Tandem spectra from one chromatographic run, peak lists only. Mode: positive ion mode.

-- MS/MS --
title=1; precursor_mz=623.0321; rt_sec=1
289.9452	55
331.9536	85
351.9592	82
353.9544	51
393.9705	196
413.9780	135
415.9722	120
455.9865	176
457.9832	67
475.9932	214
477.9886	377
478.9846	43
540.0059	908
541.0080	115
558.0170	371
559.0212	45
623.0317	999

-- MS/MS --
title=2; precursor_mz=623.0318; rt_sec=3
289.9433	70
291.9373	40
331.9545	122
333.9496	39
351.9612	74
353.9534	50
393.9706	213
413.9771	132
415.9727	129
455.9867	208
457.9825	52
475.9926	221
477.9884	357
540.0056	969
541.0076	91
558.0167	354
559.0156	40
623.0323	999

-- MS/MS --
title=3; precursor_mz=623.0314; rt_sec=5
289.9428	53
291.9391	55
331.9538	99
351.9602	69
353.9559	49
393.9712	177
395.9659	42
413.9765	136
415.9737	122
455.9865	182
457.9822	47
475.9928	208
477.9895	345
478.9850	39
540.0062	953
541.0089	97
558.0173	341
623.0319	999

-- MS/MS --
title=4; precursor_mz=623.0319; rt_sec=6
287.9453	44
289.9424	57
291.9391	53
331.9531	124
351.9592	72
353.9562	42
393.9702	186
413.9771	147
415.9719	125
455.9875	180
457.9843	54
475.9924	220
477.9898	369
478.9861	44
540.0066	977
541.0084	107
558.0162	329
559.0174	41
623.0319	999

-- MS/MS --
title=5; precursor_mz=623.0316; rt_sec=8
289.9433	50
311.9464	40
331.9537	71
351.9588	47
393.9703	156
395.9667	39
413.9760	130
415.9727	108
455.9873	139
457.9839	44
475.9934	188
477.9893	338
540.0052	836
541.0073	100
558.0176	305
623.0320	999

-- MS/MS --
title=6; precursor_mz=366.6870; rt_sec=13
164.0308	45
164.9300	845
177.0614	269
180.9029	66
186.9110	259
191.0396	80
191.0769	999
192.0802	53
199.9931	41
200.0396	87
204.9220	240
214.0065	191
222.8896	67
244.8721	44
254.9032	62
365.1064	236

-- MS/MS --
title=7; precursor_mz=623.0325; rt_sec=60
289.9441	45
331.9552	83
351.9616	60
353.9538	40
393.9706	156
413.9763	121
415.9727	120
455.9892	137
457.9822	59
475.9946	205
477.9893	344
540.0071	892
541.0096	94
558.0159	308
623.0326	999

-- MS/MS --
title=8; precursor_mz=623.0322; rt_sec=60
331.9537	113
351.9593	81
393.9725	143
413.9770	131
415.9727	116
455.9875	146
457.9805	57
475.9944	191
477.9886	361
540.0057	912
541.0087	95
558.0168	331
559.0179	50
623.0321	999

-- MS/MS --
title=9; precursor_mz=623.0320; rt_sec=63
289.9437	46
331.9541	71
351.9615	89
353.9549	51
393.9715	169
413.9767	89
415.9725	118
455.9880	129
457.9873	56
475.9928	185
477.9896	350
478.9915	52
540.0059	884
541.0072	81
558.0164	272
623.0316	999

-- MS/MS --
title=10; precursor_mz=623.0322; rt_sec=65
287.9458	50
289.9440	40
331.9534	78
351.9615	79
353.9554	39
393.9704	171
413.9760	129
415.9724	121
455.9876	161
457.9822	62
470.2248	41
475.9947	196
477.9910	297
478.9884	41
540.0063	857
541.0077	103
558.0170	312
623.0319	999

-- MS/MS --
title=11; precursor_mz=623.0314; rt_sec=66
289.9442	50
291.9371	45
331.9568	91
351.9610	78
393.9706	205
413.9763	121
415.9724	122
455.9878	157
457.9860	44
475.9939	199
477.9893	360
540.0069	893
541.0081	111
558.0174	280
623.0332	999

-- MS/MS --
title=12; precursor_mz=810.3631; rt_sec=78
155.0830	49
171.0748	91
173.0902	58
244.1256	66
268.1304	57
335.1748	42
341.1479	55
357.1772	192
381.1862	49
436.2116	79
437.2252	42
438.1966	166
454.2302	816
455.2311	224
511.2536	89
624.2973	999
625.2990	248
626.2955	46
810.3635	445

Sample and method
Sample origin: Bifidobacterium longum subsp. infantis
Instrument: impact HD
Medium: diluted BHI
Strain: ATCC 15697
Time: 48 h
Material: bacterial culture
Setting: anaerobic
Extract: methanol-water (1:1)
Treatment: reference chemical compound mix
Project: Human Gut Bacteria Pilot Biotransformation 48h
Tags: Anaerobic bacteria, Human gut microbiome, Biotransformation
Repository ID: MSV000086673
